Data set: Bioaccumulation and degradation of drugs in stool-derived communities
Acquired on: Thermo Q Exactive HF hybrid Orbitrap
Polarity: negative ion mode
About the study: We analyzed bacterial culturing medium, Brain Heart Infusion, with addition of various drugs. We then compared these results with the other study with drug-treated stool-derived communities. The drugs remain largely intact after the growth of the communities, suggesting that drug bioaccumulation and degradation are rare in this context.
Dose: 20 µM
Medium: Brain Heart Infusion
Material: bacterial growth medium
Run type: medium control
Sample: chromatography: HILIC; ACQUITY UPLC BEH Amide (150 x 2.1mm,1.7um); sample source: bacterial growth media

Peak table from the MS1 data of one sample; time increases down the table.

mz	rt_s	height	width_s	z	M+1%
496.283	48	3.0e5	4	-	-
317.125	48	2.9e5	4	-	-
185.089	48	2.4e5	4	-	-
348.170	48	2.3e5	3	-	-
293.055	48	2.1e5	5	-	-
376.157	48	1.1e6	3	1	24
153.041	48	6.8e5	4	-	-
255.135	48	5.5e5	5	1	18
297.075	48	3.2e5	4	-	-
358.168	48	3.2e5	2	-	-
233.012	48	3.2e5	5	-	-
237.040	48	3.0e5	4	-	-
441.168	48	2.8e5	4	-	-
154.050	48	2.4e5	6	-	-
420.182	48	2.3e5	5	-	-
183.780	48	2.1e5	4	-	-
343.924	48	2.0e5	5	-	-
182.387	48	1.8e5	6	-	-
221.012	48	1.5e5	8	-	-
434.198	48	1.4e5	3	-	-
213.022	48	1.3e5	5	-	-
82.953	49	8.8e5	7	-	-
232.119	49	7.5e5	3	-	-
201.088	49	6.1e5	4	-	-
84.950	49	3.8e5	10	-	-
467.097	49	3.0e5	3	-	-
157.050	49	2.5e5	3	-	-
229.083	49	2.2e5	5	-	-
439.256	49	1.7e5	6	-	-
134.060	49	1.7e5	4	-	-
133.013	49	1.6e5	7	-	-
188.002	49	1.6e5	2	-	-
310.105	49	1.5e5	4	-	-
196.061	49	1.4e6	5	1	11
389.154	49	7.7e5	4	1	22
329.013	49	6.3e5	5	-	-
362.141	49	5.1e5	3	1	32
156.030	49	4.1e5	3	-	-
366.166	49	4.1e5	2	-	-
197.056	49	3.5e5	3	-	-
184.080	49	3.3e5	4	-	-
509.209	49	2.7e5	4	-	-
187.061	49	2.5e5	4	-	-
491.251	49	2.2e5	5	-	-
427.224	49	2.2e5	2	-	-
205.017	49	1.6e5	4	-	-
281.115	49	1.5e5	7	-	-
457.068	49	1.5e5	2	-	-
371.016	49	1.4e5	6	-	-
439.224	49	1.4e5	2	-	-
285.182	49	1.3e5	4	-	-
301.141	49	9.5e5	5	1	16
219.059	49	7.4e5	4	-	-
328.157	49	3.8e5	4	-	-
324.010	49	3.8e5	5	1	27
257.078	49	3.5e5	5	-	-
370.016	49	3.3e5	5	-	-
256.950	49	2.9e5	4	-	-
221.056	49	2.6e5	4	-	-
157.014	49	2.5e5	4	-	-
266.115	49	2.5e5	6	-	-
372.182	49	2.3e5	2	-	-
308.955	49	1.9e5	5	-	-
94.029	49	1.9e5	3	-	-
240.088	49	1.8e5	6	-	-
196.097	49	1.7e5	6	-	-
241.041	49	1.5e5	6	-	-
354.082	49	1.5e5	4	-	-
247.119	49	1.4e5	4	-	-
209.017	49	1.3e5	6	-	-
342.204	50	1.1e6	6	1	23
309.101	50	1.1e6	4	-	-
480.172	50	1.0e6	3	1	29
243.135	50	8.0e5	5	-	-
374.144	50	7.8e5	5	1	29
331.156	50	7.4e5	3	-	-
295.110	50	6.8e5	3	1	27
251.070	50	6.7e5	6	-	-
112.016	50	6.5e5	4	-	-
194.045	50	4.5e5	4	-	-
410.210	50	4.1e5	2	-	-
246.991	50	3.7e5	3	-	-
248.060	50	3.4e5	5	-	-
227.089	50	3.0e5	5	-	-
283.007	50	2.9e5	6	-	-
290.107	50	2.7e5	4	-	-
413.209	50	2.5e5	3	-	-
179.034	50	2.5e5	4	-	-
169.017	50	2.4e5	4	-	-
246.078	50	2.1e5	7	-	-
128.959	50	2.0e5	25	-	-
179.038	50	1.9e5	4	-	-
260.078	50	1.8e5	8	-	-
394.198	50	1.7e5	5	-	-
80.964	50	1.7e5	5	-	-
311.125	50	1.4e5	6	-	-
263.035	50	1.4e5	4	-	-
305.151	50	1.3e5	7	-	-
216.088	50	1.3e6	8	1	12
151.006	50	9.9e5	4	-	-
425.209	50	4.9e5	6	-	-
171.029	50	2.5e5	5	-	-
215.054	50	2.3e5	2	-	-
148.043	50	2.2e5	12	-	-
218.997	50	1.7e5	5	-	-
228.087	50	1.6e5	8	-	-
335.126	50	1.4e5	2	-	-
79.956	50	1.3e5	9	-	-
193.054	50	1.3e5	7	-	-
272.114	50	1.3e5	6	-	-
154.087	50	1.2e5	5	-	-
229.119	51	1.3e6	10	1	10
389.052	51	5.3e5	8	-	-
173.062	51	4.0e5	5	-	-
424.225	51	2.9e5	3	-	-
102.019	51	2.6e5	5	-	-
149.024	51	2.3e5	7	-	-
230.067	51	1.9e5	3	-	-
282.019	51	1.8e5	2	-	-
189.096	51	1.6e5	6	-	-
72.774	51	1.5e5	5	-	-
179.007	51	1.5e5	3	-	-
155.001	51	1.5e5	6	-	-
538.293	51	1.4e5	2	-	-
72.775	51	1.4e5	3	-	-
295.865	51	1.4e5	2	-	-
391.024	51	1.3e5	4	-	-
231.077	51	8.7e5	7	-	-
200.056	51	3.8e5	3	-	-
303.099	51	3.7e5	6	-	-
212.056	51	1.9e5	5	-	-
315.922	51	1.8e5	7	-	-
456.194	51	1.8e5	3	-	-
412.082	51	1.5e5	3	-	-
316.119	51	1.5e5	5	-	-
321.110	51	1.4e5	7	-	-
303.131	51	1.4e5	5	-	-
265.096	51	1.3e5	6	-	-
332.059	51	8.3e5	5	-	-
425.173	51	7.2e5	3	1	24
254.067	51	6.1e5	3	-	-
357.167	51	3.8e5	11	-	-
215.067	51	3.0e5	3	-	-
304.047	51	2.9e5	2	-	-
119.036	51	2.5e5	3	-	-
217.065	51	2.4e5	5	-	-
239.997	51	2.1e5	7	-	-
432.145	51	2.0e5	4	-	-
359.078	51	1.4e5	5	-	-
242.067	51	1.3e5	6	-	-
262.097	52	4.3e5	5	-	-
334.056	52	3.3e5	5	-	-
361.096	52	2.4e5	4	-	-
183.034	52	2.3e5	3	-	-
199.072	52	2.0e5	8	-	-
308.081	52	1.9e5	5	-	-
467.081	52	1.9e5	3	-	-
173.926	52	1.8e5	5	-	-
188.073	52	1.6e5	2	-	-
286.177	52	1.3e5	3	-	-
153.066	52	1.2e5	4	-	-
325.120	52	1.2e6	6	1	19
257.067	52	3.7e5	8	-	-
304.079	52	3.5e5	6	-	-
168.066	52	2.4e5	8	-	-
601.158	52	2.2e5	4	-	-
143.045	52	2.2e5	5	-	-
237.088	52	2.0e5	3	-	-
232.081	52	1.4e5	8	-	-
234.061	52	1.4e5	3	-	-
134.046	53	8.2e5	5	-	-
114.019	53	5.7e5	8	-	-
296.082	53	4.1e5	6	-	-
140.985	53	1.5e5	12	-	-
432.181	53	1.4e5	4	-	-
272.125	53	7.6e5	5	1	16
243.081	53	2.9e5	3	-	-
75.008	53	2.7e5	12	-	-
89.004	53	1.9e5	4	-	-
105.017	53	1.5e5	4	-	-
468.247	54	1.1e6	5	1	22
241.185	54	5.7e5	6	-	-
253.083	54	4.5e5	6	-	-
169.061	54	1.0e6	5	-	-
538.209	54	6.8e5	3	1	31
279.057	54	3.4e5	6	-	-
242.093	54	1.7e5	5	-	-
318.110	54	9.3e5	5	1	17
355.076	54	4.6e5	4	-	-
207.007	54	2.0e5	3	-	-
183.078	54	1.6e5	2	-	-
272.104	55	1.3e6	6	1	16
286.141	55	1.0e6	5	1	20
219.077	55	9.2e5	4	-	-
341.044	55	8.2e5	4	1	19
483.212	55	7.3e5	4	1	34
194.996	55	6.8e5	7	-	-
182.045	55	5.5e5	8	-	-
80.964	55	5.4e5	3	-	-
514.231	55	5.1e5	4	1	35
